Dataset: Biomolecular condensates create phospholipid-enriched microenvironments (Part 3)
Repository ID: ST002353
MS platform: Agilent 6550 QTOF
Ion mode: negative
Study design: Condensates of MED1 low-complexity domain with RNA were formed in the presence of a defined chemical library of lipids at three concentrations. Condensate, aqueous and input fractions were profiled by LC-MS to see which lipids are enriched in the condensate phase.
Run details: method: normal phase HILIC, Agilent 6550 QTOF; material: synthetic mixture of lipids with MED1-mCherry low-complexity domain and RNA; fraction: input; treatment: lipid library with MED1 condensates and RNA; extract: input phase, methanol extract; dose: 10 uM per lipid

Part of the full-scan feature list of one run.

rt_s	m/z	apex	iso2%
515	339.009	8.9e3	-
515	319.012	8.6e3	-
515	511.012	8.3e3	-
515	523.011	8.2e3	-
515	365.011	7.7e3	-
515	525.016	7.7e3	-
515	397.008	7.7e3	-
515	445.064	7.4e3	-
515	610.164	7.3e3	-
515	513.019	7.2e3	-
515	601.023	6.8e3	-
515	433.063	6.4e3	-
516	210.993	1.7e4	-
516	273.011	1.0e4	-
516	212.985	9.2e3	-
516	297.007	9.2e3	-
516	185.119	8.2e3	-
516	204.991	8.2e3	-
516	334.018	8.1e3	-
516	319.008	8.0e3	-
516	519.017	7.6e3	-
516	551.018	7.3e3	-
516	479.017	7.0e3	-
516	585.020	6.8e3	-
516	561.017	6.2e3	-
517	431.012	1.5e4	-
517	409.001	1.2e4	-
517	251.867	1.1e4	-
517	435.007	1.1e4	-
517	209.009	8.8e3	-
517	287.005	8.8e3	-
517	337.205	8.5e3	-
517	143.074	8.5e3	-
517	452.020	8.0e3	-
517	481.017	7.3e3	-
517	503.013	6.8e3	-
517	563.020	6.6e3	-
517	587.017	6.6e3	-
517	396.017	6.5e3	-
517	539.020	6.5e3	-
517	583.020	6.4e3	-
517	665.027	6.0e3	-
517	593.019	5.6e3	-
518	185.155	1.8e4	-
518	336.859	1.6e4	-
518	325.311	1.0e4	-
518	271.926	9.8e3	-
518	127.002	9.3e3	-
518	459.006	9.0e3	-
518	337.015	8.2e3	-
518	330.019	7.9e3	-
518	265.004	7.8e3	-
518	475.015	7.5e3	-
518	509.053	7.2e3	-
518	79.957	7.2e3	-
518	533.016	6.9e3	-
518	260.008	6.8e3	-
518	619.026	6.2e3	-
518	559.019	6.0e3	-
518	261.012	5.8e3	-
519	223.134	3.5e4	-
519	157.124	2.7e4	-
519	196.923	1.9e4	-
519	129.092	1.6e4	-
519	294.982	1.4e4	-
519	218.990	1.1e4	-
519	304.025	1.1e4	-
519	152.993	8.7e3	-
519	299.008	8.5e3	-
519	327.031	8.5e3	-
519	116.072	8.4e3	-
519	188.006	8.4e3	-
519	134.895	8.2e3	-
519	437.012	8.1e3	-
519	507.018	8.0e3	-
519	199.135	7.8e3	-
519	121.030	7.3e3	-
519	295.891	7.2e3	-
519	573.015	7.0e3	-
519	483.016	6.6e3	-
519	282.018	6.6e3	-
519	460.019	6.5e3	-
519	310.014	6.4e3	-
520	329.029	3.8e4	-
520	97.960	2.6e4	-
520	293.945	2.4e4	-
520	294.944	2.1e4	-
520	334.863	2.0e4	-
520	231.062	1.6e4	-
520	274.896	1.4e4	-
520	296.923	8.4e3	-
520	254.005	7.9e3	-
520	242.221	7.7e3	-
520	477.010	7.5e3	-
520	267.232	6.9e3	-
520	257.239	6.9e3	-
520	308.004	5.8e3	-
521	242.989	2.3e4	-
521	269.139	1.1e4	-
521	250.145	1.1e4	-
521	980.018	1.0e4	-
521	281.248	9.2e3	-
521	177.936	8.4e3	-
521	465.016	7.7e3	-
521	279.010	7.5e3	-
521	251.002	7.2e3	-
521	515.027	6.6e3	-
521	448.018	6.6e3	-
521	368.013	6.4e3	-
521	353.341	6.1e3	-
522	253.144	1.0e4	-
522	236.997	9.5e3	-
522	241.181	9.0e3	-
522	206.017	8.5e3	-
522	463.014	7.3e3	-
522	218.945	6.7e3	-
522	501.021	6.6e3	-
522	591.017	6.0e3	-
523	119.035	1.4e4	-
523	284.942	9.6e3	-
523	354.060	9.5e3	-
523	394.015	8.8e3	-
523	297.244	7.0e3	-
523	543.016	6.7e3	-
523	571.022	5.8e3	-
524	357.005	1.2e4	-
524	305.007	8.8e3	-
524	187.996	8.1e3	-
524	366.016	7.5e3	-
524	453.007	7.5e3	-
524	352.863	7.0e3	-
524	445.007	6.6e3	-
525	207.139	2.5e4	-
525	243.087	2.4e4	-
525	331.027	1.4e4	-
525	838.346	7.2e3	-
526	294.085	1.9e4	-
526	182.989	1.7e4	-
526	441.007	1.0e4	-
526	246.997	1.0e4	-
526	517.057	9.0e3	-
526	223.007	8.0e3	-
527	276.044	2.5e4	-
527	816.363	1.2e4	-
527	666.433	1.2e4	-
527	914.364	1.0e4	-
527	934.502	8.3e3	-
527	912.520	8.1e3	-
527	261.012	7.7e3	-
528	854.362	1.8e4	-
528	419.024	1.0e4	-
528	213.150	9.1e3	-
529	284.047	2.3e4	-
529	180.991	1.4e4	-
529	422.007	1.1e4	-
529	364.034	1.1e4	-
529	932.337	1.0e4	-
529	382.018	9.8e3	-
529	473.012	9.7e3	-
529	265.008	8.8e3	-
529	285.270	8.6e3	-
529	358.016	8.1e3	-
529	212.980	8.0e3	-
529	557.018	7.3e3	-
529	294.014	6.8e3	-
529	354.015	6.3e3	-
530	525.143	2.5e4	-
530	174.088	2.3e4	-
530	421.006	1.6e4	-
530	401.999	1.4e4	-
530	147.030	1.1e4	-
530	129.056	1.0e4	-
530	883.505	9.1e3	-
530	404.011	6.8e3	-
531	621.079	1.8e4	-
531	249.977	1.6e4	-
531	753.466	1.6e4	-
531	305.004	9.1e3	-
531	516.001	8.7e3	-
531	244.057	8.5e3	-
531	439.972	8.1e3	-
531	209.010	7.6e3	-
531	113.989	7.5e3	-
531	400.017	6.8e3	-
531	248.019	6.6e3	-
532	376.019	1.0e4	-
532	461.016	9.4e3	-
532	458.018	7.5e3	-
532	128.997	7.2e3	-
532	525.027	6.1e3	-
532	503.016	6.0e3	-
533	159.067	3.0e4	-
533	460.018	1.8e4	-
533	188.058	1.4e4	-
533	204.051	1.3e4	-
533	265.075	1.1e4	-
533	307.005	9.9e3	-
533	204.992	9.3e3	-
533	143.078	8.3e3	-
533	320.012	7.7e3	-
533	243.061	7.5e3	-
534	300.016	6.8e3	-
535	204.016	2.1e4	-
535	143.075	8.3e3	-
535	209.006	7.9e3	-
535	187.971	7.7e3	-
535	133.924	7.6e3	-
535	374.016	7.4e3	-
535	434.019	6.4e3	-
536	88.040	3.5e4	-
536	301.030	2.5e4	-
536	306.000	1.6e4	-
536	231.956	1.2e4	-
536	402.004	1.1e4	-
536	304.019	6.9e3	-
536	569.020	6.5e3	-
536	444.026	6.5e3	-
536	201.113	6.3e3	-
536	201.076	6.1e3	-
537	202.999	1.5e4	-
537	156.029	1.3e4	-
537	169.956	1.2e4	-
537	329.023	1.2e4	-
537	161.044	1.2e4	-
537	113.926	1.1e4	-
537	196.984	1.0e4	-
537	517.032	9.1e3	-
537	154.014	9.1e3	-
537	208.934	8.3e3	-
537	491.013	7.9e3	-
537	192.001	7.8e3	-
537	479.018	6.6e3	-
538	319.009	2.1e4	-
538	234.008	1.2e4	-
538	261.029	1.2e4	-
538	101.934	9.2e3	-
538	205.022	8.2e3	-
538	272.012	8.0e3	-
538	114.934	7.8e3	-
538	397.009	7.8e3	-
538	395.007	7.4e3	-
538	531.012	7.3e3	-
538	573.015	5.8e3	-
539	94.981	2.8e4	-
539	302.997	1.9e4	-
539	367.010	1.7e4	-
539	212.984	8.4e3	-
539	206.156	8.1e3	-
539	230.012	6.9e3	-
540	182.994	1.9e4	-
540	434.862	1.4e4	-
540	351.004	1.3e4	-
540	709.090	9.2e3	-
540	281.002	8.5e3	-
540	220.003	8.0e3	-
540	325.014	7.9e3	-
540	499.016	7.8e3	-
540	318.014	7.8e3	-
540	236.004	7.6e3	-
540	495.019	7.2e3	-
540	381.251	7.2e3	-
540	509.023	6.8e3	-
540	384.005	6.4e3	-
540	79.957	6.4e3	-
540	549.017	6.3e3	-
540	581.024	6.0e3	-
541	99.010	1.6e4	-
541	709.005	1.4e4	91
541	370.057	9.9e3	-
541	401.014	9.1e3	-
541	297.010	8.5e3	-
541	320.014	8.3e3	-
541	266.022	8.2e3	-
541	472.951	8.1e3	-
541	452.014	7.5e3	-
541	465.013	7.2e3	-
541	297.244	7.1e3	-
541	452.875	7.0e3	-
542	175.995	3.0e4	-
542	374.983	2.9e4	-
542	176.996	2.3e4	-
542	131.035	2.3e4	-
542	376.985	2.0e4	-
542	616.060	1.7e4	-
542	177.995	1.2e4	-
542	215.058	9.9e3	-
542	255.002	8.9e3	-
542	275.165	8.9e3	-
542	730.993	8.5e3	-
542	451.011	8.4e3	-
542	728.995	7.7e3	-
542	200.999	7.4e3	-
542	372.866	7.4e3	-
542	308.015	7.4e3	-
542	527.014	6.6e3	-
542	339.326	6.5e3	-
542	470.021	5.8e3	-
543	308.099	3.1e4	-
543	210.005	2.2e4	-
543	548.945	1.5e4	-
543	707.007	1.4e4	-
543	550.942	1.2e4	-
543	283.010	1.0e4	-
543	123.043	8.4e3	-
543	552.944	8.1e3	-
543	713.009	7.4e3	-
543	647.057	6.8e3	-
543	242.221	6.7e3	-
543	466.018	6.4e3	-
543	185.009	6.2e3	-
543	247.170	6.1e3	-
544	253.000	3.7e4	-
544	229.046	3.7e4	-
544	266.931	2.4e4	-
544	468.128	1.8e4	-
544	245.041	1.6e4	-
544	403.005	1.3e4	-
544	241.010	9.6e3	-
544	371.869	9.5e3	-
544	430.835	9.3e3	-
544	266.089	9.2e3	-
544	649.064	8.9e3	-
544	254.007	8.4e3	-
544	236.002	8.3e3	-
544	287.005	8.2e3	-
544	378.010	7.1e3	-
544	242.111	6.4e3	-
545	252.015	3.1e4	-
545	166.016	1.7e4	-
545	435.082	1.4e4	-
545	327.000	1.4e4	-
545	376.019	1.1e4	-
545	302.014	1.1e4	-
545	284.942	1.0e4	-
545	157.088	9.6e3	-
545	101.061	9.2e3	-
545	216.997	9.2e3	-
545	323.071	8.7e3	-
545	34.968	7.5e3	-
545	448.022	6.7e3	-
545	296.014	6.4e3	-
545	483.024	6.4e3	-
546	374.898	1.7e4	-
546	185.056	1.6e4	-
546	139.014	7.3e3	-
546	405.070	7.0e3	-
547	705.008	1.3e4	-
547	339.011	9.2e3	-
547	722.997	8.4e3	-
547	337.021	7.9e3	-
547	213.013	6.9e3	-
547	415.016	6.8e3	-
547	141.067	6.5e3	-
547	549.018	6.1e3	-
548	701.009	2.3e4	84
548	369.995	1.7e4	-
548	237.000	9.1e3	-
548	450.020	9.0e3	-
548	218.947	7.5e3	-
548	368.016	7.2e3	-
548	372.009	6.9e3	-
548	312.014	5.9e3	-
549	156.928	2.1e4	-
549	330.893	2.0e4	-
549	191.001	1.8e4	-
549	265.147	1.4e4	-
549	301.021	1.1e4	-
549	236.998	8.8e3	-
549	257.005	7.4e3	-
549	445.024	7.0e3	-
550	444.978	1.1e4	-
550	356.896	9.3e3	-
550	463.018	8.1e3	-
550	274.012	7.1e3	-
550	649.054	7.1e3	-
550	519.017	7.0e3	-
550	563.023	6.2e3	-
550	612.048	5.9e3	-
550	539.022	5.7e3	-
551	699.008	2.7e4	-
551	196.904	2.2e4	-
551	226.996	1.4e4	-
551	755.058	1.1e4	-
551	305.008	1.0e4	-
551	473.016	1.0e4	-
551	1103.071	8.9e3	-
551	425.004	8.8e3	-
551	505.014	8.5e3	-
551	1045.022	8.5e3	-
551	1067.004	7.8e3	-
551	632.061	6.9e3	-
552	716.997	2.6e4	94
552	192.912	1.4e4	-
552	753.062	1.3e4	-
552	296.922	1.1e4	-
552	376.997	1.0e4	-
552	419.023	1.0e4	-
552	610.067	1.0e4	-
552	426.997	9.7e3	-
552	720.995	9.0e3	-
